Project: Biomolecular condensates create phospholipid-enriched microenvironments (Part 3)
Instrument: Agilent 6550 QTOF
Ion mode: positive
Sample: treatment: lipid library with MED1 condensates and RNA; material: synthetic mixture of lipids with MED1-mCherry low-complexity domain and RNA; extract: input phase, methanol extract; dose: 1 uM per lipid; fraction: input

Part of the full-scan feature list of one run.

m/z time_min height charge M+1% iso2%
369.240 12.41 1.7e5 - - -
283.206 12.41 6.1e4 1 19 -
184.133 12.41 4.8e4 - - -
129.066 12.58 6.3e5 1 6 -
171.124 12.85 4.5e4 - - -
224.128 13.13 2.9e5 - - -
194.117 13.29 6.3e4 - - -
399.071 14.00 8.6e4 1 21 20
112.086 14.12 5.3e4 - - -
450.307 14.12 4.7e4 - - -
141.114 14.14 4.2e6 - - -
451.292 14.14 3.2e5 1 24 -
531.200 14.14 2.1e5 1 17 -
433.281 14.14 1.9e5 1 26 -
85.075 14.14 8.3e4 - - -
465.307 14.15 1.5e5 1 30 7
417.286 14.15 1.0e5 1 27 -
142.116 14.19 2.9e5 1 4 -
365.255 14.20 4.9e4 - - -
321.130 14.58 1.2e6 1 13 -
258.110 14.81 1.1e5 - - -
292.114 15.08 1.1e5 - - -
118.122 15.86 6.5e4 - - -
385.091 15.89 6.1e4 - - -
307.115 15.99 1.5e7 1 13 2
226.152 16.00 6.2e4 - - -
312.190 16.02 4.9e4 - - -
174.076 16.07 7.2e4 - - -
293.173 16.09 8.0e5 1 15 -
225.149 16.09 3.8e5 - - -
311.186 16.09 2.5e5 - - -
237.112 16.09 1.9e5 1 16 -
315.081 16.72 3.3e6 1 10 2
365.167 16.78 1.3e5 1 17 -
351.152 16.78 7.5e4 - - -
329.097 16.82 5.7e6 1 11 -
314.096 16.85 9.9e4 - - -
331.101 16.90 1.1e5 1 10 -
343.112 16.96 5.8e5 1 14 -
369.239 17.05 2.9e5 - - -
367.094 17.11 6.5e4 - - -
370.242 17.16 6.3e4 - - -
367.992 17.44 5.6e4 - - -
346.010 17.48 1.2e5 1 15 -
359.044 18.02 1.2e5 - - -
104.992 18.14 6.0e5 1 3 1
351.002 18.14 1.1e5 1 10 -
268.999 18.16 5.3e5 - - -
186.996 18.16 5.3e5 1 5 -
337.062 18.16 2.1e5 1 13 -
433.005 18.17 5.4e4 - - -
381.026 18.20 6.6e4 1 14 4
64.015 18.24 1.2e5 - - -
315.157 18.35 1.2e5 - - -
373.060 18.45 4.6e4 1 15 -
247.131 18.67 1.4e5 1 15 -
299.162 18.67 9.6e4 - - -
347.183 18.82 2.7e5 - - -
351.078 18.85 7.9e4 - - -
348.187 18.87 5.4e4 - - -
333.168 19.13 2.7e5 1 20 -
367.094 19.41 7.4e4 1 10 -
344.115 19.53 9.7e4 1 20 -
343.112 19.58 6.8e5 - - -
314.096 19.76 1.0e5 - - -
330.100 19.79 7.1e5 1 18 2
329.097 19.84 6.3e6 - - -
317.085 20.11 7.0e4 - - -
315.081 20.16 3.6e6 1 10 -
293.099 20.93 2.1e6 - - -
294.101 21.00 2.3e5 - - -
295.103 21.18 4.5e4 - - -
160.059 21.60 4.4e4 - - -
351.151 21.61 2.5e5 - - -
365.166 21.83 5.7e5 1 17 3
369.238 22.94 1.0e6 1 21 -
318.938 22.98 5.1e4 - - -
313.982 23.22 8.7e4 - - -
321.129 23.63 1.3e6 - - -
307.114 23.66 1.1e7 - - -
309.118 23.68 2.3e5 - - -
322.132 23.68 1.7e5 - - -
292.113 23.71 9.7e4 - - -
308.117 23.73 1.4e6 - - -
174.075 23.78 5.6e4 - - -
249.106 24.36 4.8e4 - - -
235.091 24.52 1.4e5 - - -
351.150 24.89 7.0e4 - - -
315.079 25.25 8.7e5 1 11 -
299.160 25.60 6.6e4 1 22 -
247.129 25.60 5.4e4 - - -
347.181 25.62 4.7e4 1 23 -
283.201 25.93 3.2e5 1 18 3
59.059 25.96 1.2e6 1 2 -
351.227 25.96 6.1e5 1 23 -
383.254 25.98 6.3e5 1 21 4
335.232 25.98 4.2e5 1 20 3
343.222 25.98 4.8e4 1 24 -
170.128 26.00 1.2e6 1 9 1
359.083 26.00 5.5e4 1 14 -
155.128 26.01 3.7e5 - - -
265.177 26.01 2.0e5 1 16 -
156.112 26.01 7.7e4 - - -
315.135 26.01 6.7e4 1 19 10
115.122 26.01 6.7e4 - - -
111.090 26.01 6.5e4 1 9 -
363.156 26.01 4.9e4 1 20 -
349.141 26.01 4.6e4 1 19 -
102.127 26.03 2.7e6 1 7 -
331.053 26.03 1.8e5 1 11 9
118.121 26.03 7.3e4 - - -
74.094 26.03 4.9e4 - - -
365.164 26.05 2.7e5 1 16 -
322.236 26.05 1.9e5 1 19 -
338.231 26.05 1.8e5 1 23 5
46.063 26.05 1.7e5 - - -
270.204 26.05 1.3e5 - - -
371.249 26.05 6.3e4 1 21 -
46.060 26.09 5.7e4 - - -
352.226 26.09 5.4e4 - - -
209.185 26.11 1.3e5 1 17 -
224.203 26.11 6.9e4 - - -
165.085 26.11 5.6e4 1 13 -
219.132 26.13 1.5e5 1 18 -
252.235 26.13 6.9e4 1 14 -
238.219 26.13 4.5e4 - - -
225.144 26.16 1.2e6 1 14 -
221.112 26.16 8.2e5 - - -
277.175 26.16 5.5e5 - - -
235.164 26.16 4.2e5 1 16 -
223.200 26.16 3.9e5 - - -
310.198 26.16 2.4e5 - - -
295.198 26.16 1.3e5 - - -
279.155 26.16 7.8e4 - - -
257.170 26.16 6.0e4 1 24 -
329.091 26.18 1.3e6 1 12 -
251.232 26.18 3.8e5 - - -
209.112 26.18 9.9e4 - - -
197.148 26.18 8.0e4 1 15 -
149.054 26.18 4.4e4 - - -
235.088 26.21 1.4e5 1 11 -
343.106 26.23 1.9e5 1 14 -
310.230 26.23 1.1e5 - - -
253.138 26.23 6.8e4 - - -
311.182 26.24 8.4e5 - - -
315.075 26.24 3.0e5 1 13 -
161.091 26.24 2.5e5 - - -
294.174 26.24 2.4e5 - - -
237.216 26.24 2.4e5 - - -
203.101 26.24 2.3e5 - - -
326.199 26.24 2.0e5 - - -
302.191 26.24 1.0e5 - - -
239.158 26.24 6.8e4 1 19 -
292.109 26.24 5.8e4 - - -
294.208 26.29 5.8e5 - - -
59.060 26.29 3.4e5 - - -
203.108 26.29 2.4e5 - - -
383.255 26.29 1.7e5 1 23 -
351.229 26.29 1.7e5 - - -
335.234 26.29 1.1e5 1 21 -
302.198 26.29 1.1e5 1 18 -
370.257 26.29 6.5e4 - - -
330.100 26.31 1.6e5 - - -
222.122 26.31 1.2e5 - - -
279.193 26.31 4.5e4 1 19 -
253.145 26.33 7.6e4 - - -
118.087 26.33 6.7e4 - - -
165.092 26.33 5.6e4 - - -
267.125 26.33 4.5e4 - - -
329.098 26.36 1.3e6 - - -
251.239 26.36 3.8e5 - - -
161.097 26.36 2.6e5 1 13 -
209.191 26.36 1.4e5 - - -
265.181 26.36 6.5e4 1 19 -
291.197 26.36 5.9e4 - - -
329.091 26.38 1.3e6 - - -
294.201 26.38 5.7e5 - - -
251.232 26.38 3.8e5 - - -
237.216 26.38 2.5e5 1 18 -
239.158 26.38 7.2e4 - - -
263.231 26.38 4.7e4 - - -
278.185 26.39 1.1e5 - - -
310.204 26.41 2.4e5 - - -
235.164 26.43 4.2e5 - - -
294.174 26.43 2.6e5 - - -
310.198 26.43 2.4e5 - - -
330.094 26.43 1.5e5 - - -
302.191 26.43 1.1e5 - - -
279.154 26.43 7.8e4 - - -
257.170 26.43 6.3e4 - - -
292.109 26.43 6.1e4 - - -
221.119 26.44 8.2e5 - - -
295.203 26.44 1.3e5 - - -
224.210 26.44 7.1e4 - - -
238.144 26.44 6.4e4 - - -
161.091 26.46 2.5e5 1 12 -
343.106 26.46 1.9e5 - - -
238.138 26.46 6.2e4 - - -
221.112 26.48 8.1e5 - - -
223.200 26.48 3.9e5 1 19 -
